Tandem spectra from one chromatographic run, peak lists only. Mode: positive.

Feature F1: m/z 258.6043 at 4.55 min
        mz  INTENSITY
=====================
  233.0349         32
  216.0280         31
  215.0239        435
  211.0270         35
  198.0168         40
  197.0138        329
  193.0177         33
  179.0024        176
  164.0787         56
  163.0759        387
  160.9934         69
  106.0385        101
  105.0344       1000
   95.0505         35

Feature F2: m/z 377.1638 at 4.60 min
        mz  INTENSITY
=====================
  313.0969        212
  295.0868        438
  277.0770         81
  258.1023       1000
  215.0233        545
  209.0682         96
  206.0890        108
  197.0843        217
  197.0130        364
  191.0599         87
  179.0027        205
  160.9919         92
  145.0704         60
  105.0345        152

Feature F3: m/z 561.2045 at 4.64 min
        mz  INTENSITY
=====================
  342.0952         97
  341.0920        767
  324.0849        170
  323.0815       1000
  314.0993         77
  313.0970        570
  296.0907         68
  295.0865        412
  277.0767         68
  261.1112        120
  255.0565         49
  215.0241        285
  197.0127        168
  179.0020        100

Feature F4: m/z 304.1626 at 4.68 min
        mz  INTENSITY
=====================
  287.1167        578
  271.1215        146
  269.1070        453
  247.0866        380
  231.0907        277
  229.0759        151
  217.0774        189
  215.0247       1000
  213.0826        148
  197.0127        724
  191.0618        153
  179.0028        268
  160.9921        188
  105.0357        409

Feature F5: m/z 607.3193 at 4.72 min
        mz  INTENSITY
=====================
  607.3174         81
  388.2112        215
  387.2065        931
  370.2016        179
  369.1974       1000
  369.0998         72
  367.1451         72
  366.1415        286
  365.1374        205
  351.1855        143
  262.1122         58
  261.1075        123
  247.0839         97
  229.0747         63

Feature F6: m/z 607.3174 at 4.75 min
        mz  INTENSITY
=====================
  607.3178         84
  388.2108        211
  387.2065       1000
  370.2007        146
  369.1960        736
  367.1439         59
  366.1397        412
  365.1373        284
  351.1871        109
  337.1032         65
  287.1183         63
  262.1155         66
  261.1105        219
  247.0862         86

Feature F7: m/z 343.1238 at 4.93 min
        mz  INTENSITY
=====================
  343.1238        401
  277.1458        184
  204.0430        202
  164.0790        102
  163.0750       1000
  157.0884        270
  156.0807        992
  155.0736         99
  154.0675        104
  141.0563         81
  129.0707         94
  123.0781        212
  106.0364         95
  105.0340        688

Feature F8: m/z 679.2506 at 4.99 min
        mz  INTENSITY
=====================
  387.2026         37
  368.1157         33
  367.1168        129
  366.1410        184
  365.1360       1000
  365.0720         32
  353.2289         67
  352.2174         26
  351.2137        178
  349.1994         35
  338.1078        128
  337.1057        626
  332.1070         69
  285.0981         35

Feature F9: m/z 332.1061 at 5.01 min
        mz  INTENSITY
=====================
  332.1068         33
  294.2169         11
  195.0396         19
  177.0286        115
  150.0635        101
  149.0593       1000
  140.0146        168
  139.1125         12
  133.1000         11
  125.0977         13
  109.1015         10
  107.0861         10
  106.0375         14
  105.0337        247

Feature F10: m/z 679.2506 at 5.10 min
        mz  INTENSITY
=====================
  387.2031         37
  385.1937         21
  367.1164         37
  366.1394        229
  365.1355       1000
  365.0761         25
  354.0992         48
  353.2268         34
  353.0988        267
  351.2137         27
  338.1075        128
  337.1044        520
  261.1106         19
  149.0584         24

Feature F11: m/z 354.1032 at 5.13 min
        mz  INTENSITY
=====================
  354.1074       1000
  352.2191        417
  267.1183        294
  265.1407        207
  215.0191        349
  166.9588        381
  105.0353        357

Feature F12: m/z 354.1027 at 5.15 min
        mz  INTENSITY
=====================
  354.1018       1000
  351.2170        198
  267.1202        481
  215.0248        524
  166.9579        243
  149.0594        276
  123.1178        202
  105.0323        347

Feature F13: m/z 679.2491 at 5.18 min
        mz  INTENSITY
=====================
  387.2029         42
  381.1616         22
  367.1749         30
  367.1306         50
  366.1378        284
  365.1355       1000
  363.2213         25
  354.1009         44
  353.0989        501
  351.1885         24
  339.1106         20
  338.1026        127
  337.1037        661
  243.1018         25

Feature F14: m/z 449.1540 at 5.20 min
        mz  INTENSITY
=====================
  447.2740        132
  447.1691         73
  393.0833        386
  338.0325         63
  337.0228        598
  336.9808         57
  327.1413        103
  229.0667        141
  215.0229         86
  163.0155         72
  150.0615         83
  149.0598       1000
  149.0235        226
  105.0329        180

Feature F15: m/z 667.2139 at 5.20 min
        mz  INTENSITY
=====================
  622.0289         36
  610.2619         13
  609.2518         16
  356.1050         13
  355.1020         32
  354.1031        194
  353.1965         22
  353.0981       1000
  351.1883         27
  339.1141         21
  338.1061        132
  337.1037        722
  335.2110         21

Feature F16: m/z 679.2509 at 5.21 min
        mz  INTENSITY
=====================
  369.0826         15
  367.1388         31
  366.1384        214
  365.1342        708
  365.0866         37
  354.1029        100
  353.0993       1000
  351.1921         19
  349.2025         44
  347.1819         27
  338.1044         80
  337.1033        339
  165.0531         16
  149.0575         24

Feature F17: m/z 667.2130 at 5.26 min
        mz  INTENSITY
=====================
  622.0278         58
  610.2562         89
  609.2498        334
  549.2318        127
  489.2095         93
  429.1860         74
  354.1021        174
  353.0982       1000
  338.1091        210
  337.1039        953
  335.2184         87
  287.1629         60
  227.1427        160
  169.1003         87

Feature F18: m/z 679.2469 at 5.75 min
        mz  INTENSITY
=====================
  677.4150         20
  367.1396         30
  366.1369        194
  365.1321       1000
  365.0551         15
  339.1068         15
  338.1011        109
  337.1012        482
  335.2173         31
  233.0756         16
  184.0692         16

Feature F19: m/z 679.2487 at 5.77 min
        mz  INTENSITY
=====================
  677.4296         43
  677.3261         30
  438.1933         41
  437.1866         33
  383.1800         28
  366.1337        204
  365.1324       1000
  363.2154         19
  339.1124         16
  338.1046        120
  337.1014        579
  337.0554         33
  243.0968         16
  184.0720         20

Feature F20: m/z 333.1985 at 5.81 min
        mz  INTENSITY
=====================
  333.1957         19
  331.1670         23
  267.0436         20
  215.0207         54
  197.0082         27
  178.9989         24
  151.0630         24
  150.0614        117
  149.0577       1000
  106.0353         44
  105.0328        207

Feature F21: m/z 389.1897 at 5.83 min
        mz  INTENSITY
=====================
  389.1884       1000
  234.0790         57
  233.0752        166
  215.0154         78
  175.0118         55
  149.0572        112
  137.0557         55
  131.0666         54
  120.0500        100
  119.0485        397
  105.0698         84
  105.0342         60

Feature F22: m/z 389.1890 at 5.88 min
        mz  INTENSITY
=====================
  389.1896       1000
  369.1957         80
  285.0699         49
  233.0722         75
  215.0866         42
  215.0083         38
  173.0788         91
  156.0730         39
  149.0562         61
  120.0498         44
  119.0476        278

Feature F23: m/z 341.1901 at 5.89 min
        mz  INTENSITY
=====================
  341.1892        552
  285.1271        125
  197.0068         46
  164.0774         67
  163.0732       1000
  130.0476         45
  106.0362         49
  105.0328        631

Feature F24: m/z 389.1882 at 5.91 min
        mz  INTENSITY
=====================
  389.1887       1000
  387.2706         50
  369.1921         35
  351.1833         33
  313.1961         28
  285.1034         34
  233.0756         45
  215.0221         32
  155.0688         28
  149.0585         47
  125.0587         29
  119.0492        102
  105.0339         39

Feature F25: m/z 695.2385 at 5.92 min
        mz  INTENSITY
=====================
  693.4309         56
  693.3350         23
  621.3831         18
  383.1314         37
  382.1294        234
  381.1271       1000
  379.1094         19
  369.1909         35
  351.1797         21
  338.1044         64
  337.1007        292
  337.0559         19
  335.2165         86
  247.0827         21

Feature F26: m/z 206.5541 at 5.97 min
        mz  INTENSITY
=====================
  197.0096        674
  178.9990        514
  160.9886        123
  150.9845        111
  105.0339       1000
   95.0492        217
   77.0386        164
   56.9686         52

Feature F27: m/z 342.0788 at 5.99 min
        mz  INTENSITY
=====================
  283.0229        247
  265.0093         69
  238.9975        257
  230.9932         63
  212.9830        177
  195.0085        125
  168.9923        107
  163.0736         70
  150.9823        222
  150.0623         67
  149.0579        731
  106.0367         77
  105.0328       1000
   95.0485         65

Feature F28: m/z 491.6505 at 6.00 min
        mz  INTENSITY
=====================
  476.1058         80
  475.1021        299
  389.0870         82
  371.0771        131
  335.0953        128
  334.0925       1000
  285.0612         85
  267.0508         57
  215.0205         97
  197.0098         65
  178.9999         39
  150.0614         59
  149.0579        536
  105.0326        299

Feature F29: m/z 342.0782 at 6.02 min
        mz  INTENSITY
=====================
  283.0231        248
  265.0081         85
  238.9971        189
  230.9913         48
  212.9822        225
  195.0082        125
  168.9928         83
  163.0726         73
  150.9820        192
  150.0614         56
  149.0578        715
  106.0360         65
  105.0328       1000
   95.0491         63

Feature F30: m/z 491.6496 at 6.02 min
        mz  INTENSITY
=====================
  476.1042         86
  475.1016        300
  389.0860         85
  371.0765        120
  335.0949        125
  334.0923       1000
  285.0610         82
  267.0509         60
  215.0198         98
  197.0101         64
  178.9996         42
  150.0612         61
  149.0578        552
  105.0325        300

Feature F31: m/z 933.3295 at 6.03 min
        mz  INTENSITY
=====================
  639.2300         13
  638.2325         33
  637.2283         95
  623.2135         14
  622.2214         23
  621.2203        111
  620.2213        344
  619.2183       1000
  470.0462         19
  469.0422         78
  451.0327         16

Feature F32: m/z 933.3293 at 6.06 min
        mz  INTENSITY
=====================
  670.3247         12
  669.3237         36
  639.2340         11
  638.2298         33
  637.2286        103
  623.2141         14
  622.2197         23
  621.2198        109
  620.2204        362
  619.2178       1000
  470.0468         19
  469.0426         85
  451.0316         17
  373.2228         22

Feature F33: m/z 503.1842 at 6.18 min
        mz  INTENSITY
=====================
  501.3289         19
  475.1016         17
  337.1247         24
  285.0609         13
  282.0789         70
  193.0822         30
  150.0608        117
  149.0571       1000
  105.0325        107
   99.0431         25

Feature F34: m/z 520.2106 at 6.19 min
        mz  INTENSITY
=====================
  518.3709         15
  517.3766         36
  403.1302         21
  337.1214         54
  333.0933         15
  293.0980         14
  193.0822         68
  185.0749         21
  184.0707        281
  163.0736         16
  150.0596        129
  149.0574       1000
  105.0324        101
   99.0412         19

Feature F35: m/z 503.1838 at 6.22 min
        mz  INTENSITY
=====================
  501.3304         80
  373.2219         13
  348.1008         12
  337.1242         20
  282.0799         45
  267.0494         13
  261.1100         14
  193.0835         55
  163.0733         61
  153.0891         13
  150.0596        114
  149.0576       1000
  105.0325        123
   99.0436         26

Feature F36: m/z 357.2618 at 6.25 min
        mz  INTENSITY
=====================
  296.2442        249
  249.0611        393
  173.1334        191
  163.0715        519
  149.0580        200
  147.0755        195
  130.0482        661
  105.0325       1000

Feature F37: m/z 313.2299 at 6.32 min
        mz  INTENSITY
=====================
  313.2291        180
  293.2065         25
  150.0592         72
  149.0573       1000
  106.0363         20
  105.0317        306

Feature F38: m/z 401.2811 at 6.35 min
        mz  INTENSITY
=====================
  401.2805       1000
  399.1771         32
  346.1423          6
  345.1376         40
  289.0749          6
  285.0606          8
  271.0653          7
  215.0201         13
  212.1389         12
  204.0416         14
  156.0786         23
  154.0654          7
  149.0565         15
  105.0317         11

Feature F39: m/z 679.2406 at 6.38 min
        mz  INTENSITY
=====================
  677.4017         20
  441.1993         17
  367.1368         21
  366.1329        187
  365.2235         14
  365.1289       1000
  363.1657         12
  352.1167         65
  351.1144        440
  338.1000         71
  337.0990        487
  149.0563         13
  133.0835         12
   89.0588         12

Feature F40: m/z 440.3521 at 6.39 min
        mz  INTENSITY
=====================
  423.3233        450
  399.0707        397
  283.1725        550
  215.0218        545
  180.9851       1000
  178.9966        387
  149.0591        512
  133.0831        899
  109.0636        421
   89.0587        962

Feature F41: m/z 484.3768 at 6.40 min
        mz  INTENSITY
=====================
  468.3555        251
  467.3625        286
  465.3096        242
  429.2951        466
  419.3075        469
  401.3038        254
  177.1075        737
  149.0588        401
  141.1616        230
  133.0827       1000
  107.0841        283
   89.0560        277

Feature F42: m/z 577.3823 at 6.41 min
        mz  INTENSITY
=====================
  577.3830       1000
  574.3842         16
  366.1336         26
  365.1334        128
  338.1035        152
  337.0990        740
  275.1262         15
  267.1501         16
  262.1081         69
  261.1053        358
  249.1438         14
  233.0740         27
  149.0548         29
  124.0806         14

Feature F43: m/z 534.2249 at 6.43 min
        mz  INTENSITY
=====================
  532.3543         14
  531.3544         24
  417.1440         17
  351.1373         30
  347.1052         15
  307.1133         13
  278.0752         23
  194.0867         10
  193.0831        101
  150.0606        109
  149.0569       1000
  113.0574         34
  105.0321         66

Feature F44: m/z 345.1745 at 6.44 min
        mz  INTENSITY
=====================
  345.1744        882
  327.0686         49
  289.1099        323
  233.0488        117
  215.0449         54
  172.9400         81
  164.0769         94
  163.0721       1000
  149.0566        158
  119.0818         49
  119.0475         93
  106.0371         93
  105.0316        867

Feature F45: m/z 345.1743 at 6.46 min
        mz  INTENSITY
=====================
  345.1737        549
  327.0681        109
  289.1110        298
  233.0481         88
  215.0416         76
  164.0708         72
  163.0728       1000
  149.0562        141
  136.9205         74
  106.0346         91
  105.0320        724
   95.0498         47

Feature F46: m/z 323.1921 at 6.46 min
        mz  INTENSITY
=====================
  251.0406         22
  233.0296         13
  215.0172         27
  211.0671         45
  197.0065         20
  178.9958         11
  155.0062        123
  137.9989         16
  136.9968       1000
  109.0024        128
   95.0492         12

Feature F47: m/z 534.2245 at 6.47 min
        mz  INTENSITY
=====================
  532.3560         44
  531.3557         98
  417.1364         19
  351.1378         70
  347.1032         28
  307.1149         15
  278.0764         13
  233.0740         13
  193.0823        102
  150.0584        140
  149.0569       1000
  113.0568         40
  105.0323        112

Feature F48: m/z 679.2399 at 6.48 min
        mz  INTENSITY
=====================
  677.4252         14
  677.3557         23
  367.1364         20
  367.1126         17
  366.1329        248
  365.1297       1000
  352.1135         15
  351.1136        136
  345.1738         15
  338.1024         92
  337.0988        455
  281.1284         16
  149.0573         17
  133.0838         17

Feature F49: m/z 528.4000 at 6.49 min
        mz  INTENSITY
=====================
  526.2950        313
  525.1671        275
  467.2173        633
  285.0593        272
  267.1163       1000
  261.1022        282
  223.1285        422
  177.1139        272
  177.0524        269
  149.0536        874
  133.0850        765
   89.0585        361

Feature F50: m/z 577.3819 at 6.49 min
        mz  INTENSITY
=====================
  577.3825       1000
  575.3091         27
  574.3833         33
  366.1367         28
  365.1277        156
  339.1394         20
  339.1002         19
  338.1012        187
  337.2291         21
  337.0971        912
  337.0363         24
  262.1082         81
  261.1054        537
  149.0563         33

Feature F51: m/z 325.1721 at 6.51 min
        mz  INTENSITY
=====================
  251.0396         50
  215.0174         92
  213.0490         47
  197.0068         54
  163.0728         47
  156.9862        411
  155.0066        141
  138.9767        312
  138.0013         42
  136.9969       1000
  121.0991         35
  110.9814        183
  109.0035         52
   98.9821        258

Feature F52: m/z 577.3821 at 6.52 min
        mz  INTENSITY
=====================
  577.3828        570
  575.3462         30
  575.3104         27
  366.1310         57
  365.1278        242
  347.2125         23
  339.0999         41
  338.1011        164
  337.1863         23
  337.0989       1000
  262.1083         33
  262.0829         23
  261.1046        485
  233.0739         28

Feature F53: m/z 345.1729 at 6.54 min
        mz  INTENSITY
=====================
  345.1759         18
  215.0185         13
  165.0763         12
  164.0762        127
  163.0721       1000
  106.0355         78
  105.0317        931
   95.0471         16

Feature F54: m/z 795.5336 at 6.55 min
        mz  INTENSITY
=====================
  795.5298       1000
  793.4559         23
  793.3722         14
  792.9473         17
  792.4528         19
  455.2007         13
  451.2873         13
  365.1293         35
  265.0919         18
  177.1083         19

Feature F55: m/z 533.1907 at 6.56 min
        mz  INTENSITY
=====================
  521.1376        100
  505.1313         72
  504.1310        317
  503.1288       1000
  399.1034        100
  363.1238        101
  362.1201        888
  215.0186         96
  197.0082         80
  164.0757         67
  163.0720        638
  149.0568         87
  106.0344         74
  105.0317        732

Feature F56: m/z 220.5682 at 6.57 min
        mz  INTENSITY
=====================
  216.0252        119
  215.0188       1000
  197.0093        728
  178.9989        449
  170.9937         51
  168.9922        146
  160.9875        261
  150.9794        260
  149.9810         61
  116.9985         81
  106.0349         77
  105.0330        770
   95.0499         97
   77.0386         86

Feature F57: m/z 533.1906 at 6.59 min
        mz  INTENSITY
=====================
  531.3541        117
  521.1367        134
  505.1325         78
  504.1308        347
  503.1289       1000
  399.1016         88
  363.1213        101
  362.1201        874
  215.0187        134
  197.0081         78
  178.9977         68
  164.0766         93
  163.0717        764
  105.0318        809

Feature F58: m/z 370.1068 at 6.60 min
        mz  INTENSITY
=====================
  257.0034         64
  253.0104        197
  215.0190         68
  212.9844         64
  181.0094         59
  164.0758         56
  163.0716        370
  148.9855         58
  106.0348         82
  105.0317       1000

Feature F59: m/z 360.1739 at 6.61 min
        mz  INTENSITY
=====================
  358.2574         45
  357.2531         32
  215.0177        115
  197.0079         58
  178.9974         31
  165.0784         16
  164.0751         77
  163.0719       1000
  160.9875         25
  106.0357         42
  105.0317        839
   95.0479         21
   77.0378         18

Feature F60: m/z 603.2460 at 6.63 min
        mz  INTENSITY
=====================
  601.3838         14
  600.3589         13
  407.1957         16
  367.1336         41
  366.1310        198
  365.1279       1000
  337.0986         29
  262.1081        144
  261.1047        845
  259.0879         23
  133.0845         21

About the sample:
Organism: Homo sapiens
Instrument: maXis
Preparation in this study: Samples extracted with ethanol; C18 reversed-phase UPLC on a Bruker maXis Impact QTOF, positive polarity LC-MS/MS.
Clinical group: healthy late preterm infant
Material: skin swab
Method: C18 RP-UPLC maXis Impact positive mode
Tags: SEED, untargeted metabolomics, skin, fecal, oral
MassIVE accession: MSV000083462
